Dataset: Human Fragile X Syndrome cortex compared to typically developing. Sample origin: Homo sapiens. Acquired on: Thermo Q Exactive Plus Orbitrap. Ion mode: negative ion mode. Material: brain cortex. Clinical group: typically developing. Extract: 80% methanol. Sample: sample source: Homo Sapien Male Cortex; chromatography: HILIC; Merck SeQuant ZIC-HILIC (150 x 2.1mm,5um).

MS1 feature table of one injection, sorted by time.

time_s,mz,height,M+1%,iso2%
181,134.071,6.0e4,-,-
181,165.077,5.8e4,-,-
181,156.056,5.5e4,-,-
181,200.094,5.5e4,-,-
181,152.046,5.4e4,-,-
181,97.039,5.4e4,-,-
181,119.060,5.2e4,-,-
181,201.077,5.0e4,-,-
181,150.030,5.0e4,-,-
181,158.071,4.9e4,-,-
181,89.013,4.8e4,-,-
181,164.082,4.7e4,-,-
181,216.089,4.6e4,-,-
181,212.094,4.6e4,-,-
181,140.046,4.4e4,-,-
181,164.046,4.1e4,-,-
181,177.041,3.8e4,-,-
181,94.029,3.8e4,-,-
183,146.035,7.0e4,-,-
183,116.024,5.7e4,-,-
184,164.899,2.4e5,-,-
184,144.045,1.2e5,-,-
184,126.091,5.3e4,-,-
184,178.050,5.2e4,-,-
184,166.896,4.9e4,-,-
185,162.902,3.9e5,-,-
185,275.104,9.4e4,-,-
187,115.075,2.3e5,-,-
187,246.096,9.7e4,8,-
187,212.036,4.0e4,-,-
191,114.055,2.8e5,-,-
191,143.107,2.3e5,-,-
191,199.018,6.5e4,-,-
193,83.024,3.1e5,-,-
193,109.040,3.1e5,-,-
193,92.024,9.5e4,-,-
193,125.035,8.9e4,-,-
193,138.066,4.2e4,-,-
193,203.001,4.1e4,-,-
194,151.050,3.8e5,8,-
